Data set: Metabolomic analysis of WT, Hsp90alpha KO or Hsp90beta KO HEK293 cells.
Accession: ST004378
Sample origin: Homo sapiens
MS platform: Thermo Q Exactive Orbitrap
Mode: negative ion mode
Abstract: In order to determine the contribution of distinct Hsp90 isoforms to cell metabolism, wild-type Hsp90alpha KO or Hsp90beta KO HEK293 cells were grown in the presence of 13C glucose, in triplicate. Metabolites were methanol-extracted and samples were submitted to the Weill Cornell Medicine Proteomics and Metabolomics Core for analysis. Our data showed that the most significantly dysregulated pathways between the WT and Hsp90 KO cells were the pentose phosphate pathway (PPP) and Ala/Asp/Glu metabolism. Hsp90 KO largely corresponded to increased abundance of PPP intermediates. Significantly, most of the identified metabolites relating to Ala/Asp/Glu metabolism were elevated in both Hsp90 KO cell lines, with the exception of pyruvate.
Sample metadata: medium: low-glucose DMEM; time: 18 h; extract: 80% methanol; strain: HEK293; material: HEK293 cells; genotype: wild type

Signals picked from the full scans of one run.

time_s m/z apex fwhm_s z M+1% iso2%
46 128.035 3.8e6 327 - - -
64 138.020 2.9e6 64 - - -
100 138.020 2.9e6 32 - - -
108 417.322 3.7e6 16 1 25 4
109 389.291 2.1e6 16 1 22 3
110 279.164 4.1e5 12 1 15 5
111 265.148 8.2e5 12 1 12 4
115 283.264 4.2e6 20 1 19 2
117 255.233 9.0e6 18 1 17 1
121 227.202 4.6e5 20 1 17 -
125 257.176 1.2e6 14 1 15 -
169 143.108 1.1e6 25 - - -
174 242.176 6.0e5 7 1 13 -
199 129.056 1.2e7 51 1 7 1
234 168.067 4.4e6 18 1 9 1
249 115.040 2.2e6 33 1 6 -
262 111.020 1.1e6 21 1 6 -
296 190.054 2.3e6 21 1 8 9
325 112.052 1.7e6 16 1 5 -
327 138.020 3.0e6 160 - - -
346 85.030 1.9e6 8 - - -
351 85.030 2.2e6 17 1 5 -
353 281.055 5.1e5 18 1 11 32
355 245.078 8.4e5 18 1 10 -
355 305.099 3.9e5 17 1 12 -
382 128.035 2.9e6 31 - - -
382 162.023 6.8e5 14 1 6 19
385 138.020 3.1e6 41 - - -
385 195.044 1.6e6 14 1 3 4
385 192.034 1.0e6 14 1 10 7
387 101.024 4.6e5 7 - - -
388 164.072 4.2e7 15 1 10 -
388 246.075 1.2e6 16 1 13 -
388 147.045 6.5e5 14 1 11 -
390 128.035 2.8e6 5 - - -
390 89.024 1.2e6 10 - - -
391 131.091 4.1e5 4 - - -
393 89.024 1.2e6 5 - - -
396 101.024 5.1e5 17 - - -
398 130.082 5.0e5 8 - - -
401 87.009 1.0e6 16 1 5 -
402 130.092 5.8e5 15 - - -
402 130.082 5.7e5 17 - - -
402 283.164 3.9e5 10 1 14 -
404 130.091 4.5e5 15 - - -
407 138.020 3.5e6 33 - - -
407 132.012 2.5e6 13 1 4 5
410 176.093 5.5e5 13 1 9 -
414 119.035 6.8e6 73 - - -
414 128.035 2.9e6 24 - - -
416 437.214 2.7e6 12 1 20 4
416 89.024 1.3e6 23 - - -
416 177.040 1.0e6 77 - - -
416 459.196 6.1e5 11 1 23 -
417 218.103 3.1e7 16 1 10 1
417 300.106 1.6e6 16 1 11 2
417 276.062 4.8e5 17 1 10 31
419 254.080 1.3e6 16 1 10 35
420 281.099 7.7e5 17 1 11 -
422 89.024 1.3e6 10 - - -
424 130.087 8.5e7 17 1 6 -
424 212.090 1.3e6 17 1 10 -
425 129.056 7.9e5 34 - - -
425 101.024 5.3e5 19 - - -
425 288.077 3.9e5 19 1 12 -
428 130.051 3.5e6 9 1 5 6
428 88.040 3.8e5 16 - - -
432 181.072 6.7e5 15 1 7 -
433 101.024 5.1e5 31 - - -
436 166.018 1.2e6 14 1 5 14
438 190.072 5.6e5 15 1 9 -
438 148.044 4.7e5 5 - - -
445 181.051 1.3e6 14 1 10 -
446 285.086 7.4e5 16 1 14 -
446 332.145 4.2e5 14 1 10 -
447 203.083 6.8e6 16 1 12 -
451 148.044 1.8e7 12 1 6 4
451 230.047 1.0e6 12 1 8 4
453 89.024 3.4e6 9 - - -
456 160.062 2.5e6 10 1 6 2
456 298.160 4.6e5 16 1 8 -
457 92.034 2.9e6 5 - - -
457 243.062 2.2e6 16 1 10 1
461 91.029 4.0e5 5 - - -
465 174.037 3.8e5 24 - - -
467 92.034 5.6e7 8 1 0 1
467 128.035 2.9e6 60 - - -
467 179.056 5.0e5 14 1 6 -
469 89.024 1.6e8 14 1 4 1
469 138.020 3.4e6 14 - - -
469 201.038 1.6e6 14 1 8 -
469 171.027 1.3e6 23 1 8 -
469 204.048 9.2e5 14 1 5 -
469 87.009 7.2e5 73 - - -
472 103.040 7.0e5 10 - - -
472 116.929 4.6e5 19 - - -
475 112.986 1.7e6 25 - - -
475 91.031 1.4e6 9 - - -
475 146.046 6.4e5 14 - - -
475 247.014 4.5e5 24 - - -
477 101.024 6.3e5 30 - - -
479 88.004 5.8e5 24 - - -
480 89.024 7.9e7 12 1 4 -
482 116.072 4.2e7 15 1 5 -
482 198.075 5.2e5 13 1 10 -
483 121.029 7.4e5 21 - - -
486 114.056 2.7e7 13 1 8 5
486 196.059 6.5e5 11 1 8 -
488 138.020 3.7e6 13 - - -
490 151.061 1.3e6 17 1 6 5
491 89.024 2.8e7 15 - - -
492 146.966 1.8e6 9 - - -
494 213.013 2.1e6 16 1 6 -
496 138.020 3.6e6 9 - - -
496 177.040 1.1e6 86 - - -
496 101.024 6.0e5 7 - - -
496 364.038 5.4e5 11 1 12 -
497 128.035 9.3e7 15 1 6 1
497 279.060 3.9e6 15 1 11 2
497 257.078 1.1e6 11 1 12 -
497 430.084 6.8e5 11 1 19 -
497 88.004 6.1e5 101 - - -
497 424.068 5.1e5 11 1 20 -
498 119.035 6.8e6 101 - - -
498 112.986 1.6e6 5 - - -
499 151.026 8.2e5 17 1 7 -
502 115.040 7.8e5 115 - - -
502 87.009 6.4e5 19 1 6 -
503 130.087 2.3e6 78 - - -
503 297.070 9.2e5 10 1 12 -
506 89.024 1.4e7 6 - - -
506 129.039 2.7e6 10 - - -
506 210.038 1.1e6 28 - - -
506 101.024 6.1e5 7 - - -
509 89.025 1.1e7 5 - - -
513 220.119 1.3e6 12 1 9 -
513 146.082 5.1e5 12 1 9 -
514 146.966 4.3e5 20 - - -
515 308.099 1.0e6 13 1 12 -
515 187.072 4.8e5 13 1 8 -
517 341.172 3.8e5 11 1 18 -
518 222.135 6.6e5 9 1 10 -
518 242.052 5.6e5 16 1 7 -
519 215.033 1.5e6 23 1 8 34
520 360.130 5.4e5 12 1 10 -
520 265.044 3.9e5 12 1 10 -
522 180.067 2.5e7 16 1 10 1
522 262.070 1.5e6 22 1 12 -
522 383.123 1.3e6 13 1 20 2
523 179.056 1.6e6 20 1 12 -
524 146.046 2.7e7 14 1 5 2
524 326.109 1.6e6 14 1 13 3
524 231.023 1.3e6 14 1 5 3
524 75.009 6.6e5 110 - - -
524 74.025 4.2e5 16 - - -
525 138.020 3.6e6 57 - - -
525 315.081 9.1e5 10 1 12 -
525 116.035 9.0e5 19 1 6 -
525 349.102 6.9e5 11 1 15 -
528 228.049 6.1e5 15 1 7 -
534 201.026 9.3e5 60 1 11 13
537 299.006 4.6e5 40 - - -
539 230.103 5.4e5 19 1 12 -
540 217.003 2.2e6 161 - - -
540 157.037 1.7e6 14 1 4 -
542 223.069 4.0e5 15 - - -
543 187.092 1.4e6 14 - - -
546 89.024 6.2e6 5 - - -
548 181.072 1.2e7 17 1 7 1
548 141.017 5.6e6 292 - - -
549 241.093 7.1e5 15 1 9 -
551 217.048 4.4e6 18 1 7 31
551 244.067 9.5e5 17 1 7 -
553 383.114 1.5e6 15 1 16 8
560 89.024 5.6e6 8 - - -
560 164.039 2.2e6 14 1 6 5
561 246.042 6.1e5 13 1 7 4
561 181.029 4.6e5 13 1 6 -
562 116.929 4.7e5 37 - - -
564 223.020 4.6e5 40 1 8 -
565 89.024 5.0e6 6 - - -
566 221.053 4.5e6 15 - - -
566 217.030 6.8e5 15 1 7 -
566 248.072 6.2e5 16 - - -
567 223.050 1.4e6 16 - - -
569 88.040 1.8e6 5 1 2 -
570 118.041 6.0e5 27 - - -
571 212.065 1.6e6 11 1 6 -
571 101.024 6.6e5 71 - - -
571 188.021 5.4e5 23 - - -
572 88.040 5.3e6 4 - - -
572 149.045 5.7e5 12 1 6 -
572 154.062 4.2e5 9 - - -
573 128.035 3.4e6 22 - - -
573 316.135 9.5e5 10 1 4 -
573 316.117 7.3e5 13 1 10 -
573 387.165 3.8e5 12 1 12 -
575 310.115 4.4e5 11 1 11 -
576 130.051 3.7e6 15 1 6 -
576 316.146 2.2e6 19 1 5 3
576 155.002 4.1e5 52 - - -
577 283.114 3.3e6 14 1 9 -
577 310.126 1.0e6 19 - - -
577 392.201 7.5e5 13 1 16 -
578 261.132 1.6e6 13 1 9 -
579 130.062 1.7e7 14 1 5 1
579 88.040 9.9e6 12 - - -
579 138.020 3.7e6 29 - - -
579 177.040 1.2e6 66 - - -
579 121.030 6.5e5 8 - - -
579 135.030 6.2e5 5 - - -
581 119.054 9.8e5 5 - - -
581 131.046 5.8e5 13 - - -
583 128.035 3.5e6 7 - - -
584 112.986 1.7e6 88 - - -
584 249.120 6.5e5 11 1 9 -
585 127.051 1.1e6 13 1 7 -
587 135.030 6.8e6 5 - - -
587 271.102 2.1e6 13 1 10 -
587 130.087 1.4e6 11 - - -
587 138.040 5.7e5 5 - - -
588 304.134 1.5e7 15 1 4 2
588 298.114 6.9e6 15 1 11 2
588 74.025 2.0e6 14 1 3 -
588 72.009 1.4e6 12 - - -
588 303.131 8.9e5 14 - - -
588 334.126 7.8e5 16 1 18 -
588 307.114 7.6e5 13 1 11 -
589 118.051 9.8e7 14 1 4 1
590 154.062 2.8e7 14 1 7 1
590 185.076 4.4e6 39 - - -
590 139.043 3.0e6 14 - - -
590 340.146 1.9e6 13 1 10 -
590 91.050 9.5e5 16 - - -
590 239.077 4.4e5 41 - - -
590 113.025 4.0e5 44 - - -
590 331.114 4.0e5 11 - - -
591 88.040 9.7e6 5 1 3 1
591 135.030 8.6e6 5 1 11 -
591 179.056 1.9e6 39 - - -
591 259.091 1.9e6 12 1 9 -
591 177.040 1.2e6 8 - - -
591 245.097 9.5e5 39 - - -
591 295.102 8.8e5 10 1 10 -
591 138.040 7.5e5 5 1 9 -
591 101.024 7.4e5 31 - - -
591 167.066 6.2e5 39 - - -
591 123.048 5.8e5 39 - - -
591 149.055 4.6e5 39 - - -
593 138.020 3.8e6 10 - - -
593 130.087 1.6e6 17 - - -
593 118.042 5.4e5 14 - - -
594 200.054 1.2e6 14 - - -
594 287.052 9.9e5 14 1 11 5
594 88.004 6.0e5 12 - - -
596 119.035 6.9e6 21 - - -
596 177.040 1.2e6 5 - - -
596 249.053 4.7e5 7 - - -
597 245.043 9.7e6 11 1 7 2
597 294.096 1.2e6 8 - - -
597 288.076 5.5e5 7 1 11 -
599 88.040 6.4e6 8 - - -
599 190.015 3.8e5 8 - - -
599 239.014 3.8e5 6 - - -
600 450.129 1.3e6 7 1 16 -
600 155.002 5.2e5 25 - - -
600 460.167 4.8e5 10 1 18 -
600 255.009 4.1e5 6 - - -
601 89.024 4.5e6 30 - - -
601 138.020 3.7e6 8 - - -
601 108.013 2.7e6 12 1 3 5
601 404.105 6.1e5 11 1 14 -
602 587.162 9.1e5 10 1 23 -
603 445.107 9.9e5 8 1 16 7
605 271.004 1.5e6 21 1 5 11
605 155.002 4.8e5 8 - - -
606 466.124 1.6e7 8 1 17 3
606 145.062 1.2e7 5 1 15 -
606 401.130 5.5e6 10 1 16 4
606 591.141 8.1e5 6 1 21 10
607 341.109 4.8e6 10 1 14 3
607 216.088 1.7e6 7 1 8 -
607 98.967 1.3e6 6 - - -
607 499.052 1.1e6 7 1 11 18
607 719.212 4.4e5 8 1 21 39
607 624.072 4.2e5 7 - - -
608 221.053 1.0e7 8 - - -
608 249.022 9.3e6 9 1 4 9
608 320.092 5.5e6 13 1 14 11
608 215.033 4.5e6 8 1 8 36
608 154.062 4.0e6 7 - - -
608 96.970 3.9e6 6 - - -
608 223.050 3.2e6 8 - - -
608 108.013 2.1e6 7 - - -
608 220.050 6.8e5 7 - - -
608 172.098 6.0e5 7 - - -
608 521.033 3.8e5 8 - - -
609 377.086 1.2e8 9 1 14 31
609 286.124 1.1e7 16 1 6 2
609 280.104 4.9e6 18 1 11 2
609 130.062 1.7e6 8 - - -
609 125.006 1.1e6 6 - - -
609 124.002 7.1e5 11 - - -
609 166.039 6.6e5 8 - - -
609 250.093 5.6e5 14 - - -
609 270.077 4.8e5 13 - - -
611 125.011 2.8e6 13 - - -
611 256.113 1.1e6 14 - - -
612 124.007 1.1e8 13 1 0 6
612 142.973 1.1e6 5 - - -
612 79.957 6.2e5 14 - - -
612 285.121 6.1e5 16 - - -
612 292.090 4.2e5 14 - - -
613 145.062 2.1e8 7 - - -
613 112.986 2.3e6 8 - - -
614 159.984 4.5e5 13 - - -
615 127.051 6.4e6 8 1 5 1
615 145.056 1.8e6 12 - - -
615 145.067 9.5e5 14 - - -
615 145.054 6.2e5 12 - - -
615 124.003 6.0e5 14 - - -
615 125.036 5.0e5 16 - - -
615 145.070 4.9e5 18 - - -
615 125.004 4.0e5 14 - - -
616 146.065 1.4e7 14 1 14 2
616 145.057 1.6e6 14 - - -
616 147.066 1.2e6 15 1 6 8
616 381.108 7.8e5 18 - - -
616 109.041 4.4e5 18 - - -
618 181.039 1.0e7 14 1 6 35
618 94.991 2.5e6 9 - - -
618 140.976 1.7e6 9 - - -
618 142.973 1.6e6 15 - - -
618 72.943 1.4e6 19 - - -
618 96.988 9.9e5 31 - - -
618 87.973 8.7e5 19 - - -
618 275.054 5.6e5 18 1 14 32
618 145.052 5.5e5 12 - - -
618 80.975 5.2e5 32 - - -
618 144.970 4.8e5 19 - - -
618 152.996 4.6e5 31 - - -
619 70.946 1.7e6 19 - - -
619 195.976 1.4e6 19 - - -
619 193.979 1.1e6 19 - - -
619 162.068 9.9e5 16 - - -
619 89.970 8.5e5 19 - - -
619 197.973 6.3e5 19 - - -
619 160.061 5.8e5 15 - - -
619 74.940 4.0e5 18 - - -
620 131.046 6.4e5 4 - - -
621 112.986 2.9e6 17 - - -
621 140.976 1.4e6 9 - - -
626 146.867 3.9e5 32 - - -
627 168.043 9.1e6 12 1 4 -
627 128.035 7.8e6 25 - - -
627 89.024 3.9e6 5 - - -
627 154.062 3.6e6 13 - - -
627 204.020 1.1e6 13 1 4 38
627 94.925 1.0e6 30 - - -
627 308.099 8.9e5 17 - - -
627 130.062 8.7e5 6 - - -
627 288.109 6.6e5 18 1 15 -
627 208.935 5.5e5 21 - - -
627 166.039 5.4e5 5 - - -
627 144.870 3.9e5 30 - - -
628 138.020 3.1e6 15 - - -
628 92.928 1.6e6 29 - - -
628 176.056 1.1e6 23 1 7 -
628 331.072 8.2e5 21 1 11 -
628 322.135 6.5e5 14 - - -
628 112.999 6.3e5 164 - - -
629 131.046 1.5e7 12 1 6 4
629 181.966 1.1e6 21 - - -
629 113.036 1.0e6 12 1 7 5
629 80.917 7.6e5 10 - - -
629 78.919 6.5e5 11 - - -
629 110.001 6.4e5 13 - - -
629 167.023 4.8e5 12 - - -
629 183.963 4.1e5 20 - - -
632 128.035 6.5e6 7 - - -
632 321.049 4.2e5 15 1 23 16
633 146.065 2.8e6 13 - - -
633 225.099 6.1e5 13 1 13 -
634 74.025 5.6e6 10 1 3 4
634 211.001 4.2e5 13 - - -
634 213.017 3.8e5 13 - - -
635 104.035 1.7e7 5 - - -
635 195.051 1.0e7 14 1 7 -
635 138.020 3.1e6 7 - - -
635 98.967 1.5e6 11 - - -
635 321.130 9.5e5 13 - - -
635 220.069 6.8e5 26 - - -
635 250.093 6.7e5 14 1 9 -
637 698.088 2.5e6 15 1 25 37
637 540.054 1.1e6 14 1 17 12
637 576.033 8.9e5 15 1 18 30
637 703.105 4.1e5 15 1 21 -
638 214.049 1.7e6 14 1 7 -
638 256.113 1.6e6 13 - - -
638 662.108 8.4e5 13 1 29 -
